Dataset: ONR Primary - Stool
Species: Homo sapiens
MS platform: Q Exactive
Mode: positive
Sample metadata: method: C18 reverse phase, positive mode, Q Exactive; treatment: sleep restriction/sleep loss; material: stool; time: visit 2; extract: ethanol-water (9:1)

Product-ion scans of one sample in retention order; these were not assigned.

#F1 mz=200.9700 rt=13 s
84.960 = 72
116.988 = 23
134.999 = 248
136.000 = 23
141.102 = 40
144.983 = 24
153.009 = 137
162.994 = 289
163.995 = 29
172.978 = 86
190.989 = 999
191.990 = 106
200.973 = 159

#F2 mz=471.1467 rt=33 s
57.030 = 49
66.943 = 55
84.081 = 78
262.779 = 68
441.136 = 128
471.145 = 999

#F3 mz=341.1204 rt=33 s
63.052 = 51
70.065 = 186
84.081 = 71
296.244 = 59
341.121 = 999

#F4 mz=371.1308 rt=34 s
139.004 = 57
205.047 = 815
266.076 = 534
339.104 = 422
371.131 = 999

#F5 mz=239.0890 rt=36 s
70.066 = 51
84.081 = 43
108.045 = 37
150.091 = 39
152.072 = 33
179.069 = 78
192.066 = 78
193.098 = 55
193.134 = 46
194.080 = 43
195.113 = 56
221.080 = 52
222.113 = 35
239.088 = 999

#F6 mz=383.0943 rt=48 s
84.081 = 62
185.042 = 143
221.041 = 115
249.805 = 61
258.808 = 59
260.930 = 70
383.095 = 999

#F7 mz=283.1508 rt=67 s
161.935 = 21
225.076 = 115
275.981 = 26
283.151 = 999

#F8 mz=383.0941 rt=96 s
211.836 = 67
221.079 = 143
383.089 = 999

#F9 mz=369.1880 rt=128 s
69.000 = 29
146.153 = 34
219.182 = 32
369.188 = 999

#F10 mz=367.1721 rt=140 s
56.897 = 31
57.045 = 29
75.986 = 28
80.066 = 29
83.030 = 31
84.081 = 61
222.115 = 51
367.173 = 999

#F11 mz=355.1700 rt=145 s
63.998 = 32
84.081 = 43
107.049 = 45
110.097 = 39
126.064 = 40
215.888 = 41
257.028 = 46
337.160 = 82
355.173 = 999

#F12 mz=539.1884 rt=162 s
64.968 = 30
94.123 = 30
108.910 = 34
163.211 = 35
175.036 = 658
176.890 = 40
204.258 = 41
210.796 = 44
236.090 = 37
273.110 = 53
539.188 = 999

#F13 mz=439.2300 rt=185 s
53.355 = 35
54.461 = 31
55.419 = 33
60.724 = 36
66.369 = 38
97.432 = 51
104.107 = 184
148.144 = 47
196.360 = 40
439.235 = 999

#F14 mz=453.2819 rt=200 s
55.982 = 12
56.056 = 12
56.064 = 12
104.107 = 73
105.070 = 13
136.994 = 15
173.095 = 17
191.219 = 14
426.143 = 18
435.276 = 32
453.282 = 999

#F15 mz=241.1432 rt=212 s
81.070 = 322
83.049 = 140
93.070 = 399
97.065 = 394
99.044 = 114
101.060 = 352
109.065 = 123
111.080 = 141
121.101 = 436
139.112 = 344
145.101 = 145
203.128 = 123
205.122 = 116
241.142 = 999

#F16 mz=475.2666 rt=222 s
63.085 = 57
93.070 = 72
99.044 = 105
100.075 = 115
105.070 = 77
125.095 = 101
128.070 = 161
151.039 = 165
279.085 = 138
289.868 = 77
419.082 = 86
457.259 = 127
475.272 = 999

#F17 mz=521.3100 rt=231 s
264.174 = 77
271.144 = 261
272.152 = 999
305.014 = 63
396.226 = 82
521.311 = 512

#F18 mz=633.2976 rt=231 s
159.806 = 37
169.026 = 41
174.164 = 36
224.059 = 60
226.084 = 38
254.070 = 67
383.128 = 999
384.130 = 45
401.137 = 526
402.140 = 55
508.213 = 365
564.694 = 41
575.692 = 50
633.302 = 132

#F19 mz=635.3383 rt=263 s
75.951 = 21
101.003 = 22
148.073 = 136
188.105 = 24
202.084 = 496
204.063 = 94
206.079 = 132
327.169 = 179
331.162 = 999
332.167 = 83
333.713 = 25
462.385 = 24
617.008 = 26
635.345 = 44

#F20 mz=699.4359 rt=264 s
104.107 = 382
229.076 = 44
251.094 = 31
269.106 = 247
287.117 = 21
333.174 = 90
351.184 = 164
369.195 = 999
370.198 = 36
387.205 = 416
388.211 = 29
508.896 = 23

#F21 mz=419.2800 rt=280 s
81.070 = 79
95.085 = 91
99.044 = 86
107.086 = 111
109.065 = 132
121.101 = 87
123.080 = 74
125.059 = 91
125.096 = 106
133.101 = 98
135.081 = 82
149.096 = 88
209.079 = 75
419.278 = 999

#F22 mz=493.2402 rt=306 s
71.049 = 89
81.070 = 137
85.065 = 85
99.044 = 96
99.080 = 76
107.086 = 91
109.065 = 105
119.085 = 100
121.101 = 94
125.096 = 127
141.091 = 82
147.080 = 76
161.096 = 79
493.233 = 999

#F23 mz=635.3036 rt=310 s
100.053 = 74
100.998 = 81
110.006 = 82
125.098 = 78
135.080 = 108
190.236 = 86
224.059 = 329
227.127 = 100
251.125 = 96
322.003 = 84
349.144 = 999
367.154 = 501

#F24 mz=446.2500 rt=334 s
69.034 = 33
93.070 = 25
95.086 = 72
99.044 = 30
105.070 = 28
107.085 = 119
109.101 = 33
111.081 = 24
119.085 = 999
123.080 = 29
125.059 = 25
125.096 = 98
135.080 = 324
281.137 = 26

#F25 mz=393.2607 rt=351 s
71.010 = 46
73.907 = 37
81.070 = 61
95.085 = 46
107.086 = 48
123.042 = 76
123.080 = 48
133.101 = 46
135.080 = 53
163.112 = 59
205.121 = 58
223.134 = 40
295.863 = 45
393.265 = 999

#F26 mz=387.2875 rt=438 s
64.931 = 72
83.086 = 86
97.101 = 128
125.096 = 97
269.730 = 81
387.287 = 999

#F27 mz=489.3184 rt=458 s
90.055 = 58
95.085 = 62
161.096 = 93
189.091 = 108
320.115 = 86
376.172 = 108
489.318 = 999

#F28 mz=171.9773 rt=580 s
72.045 = 251
89.071 = 292
116.972 = 999
139.988 = 144
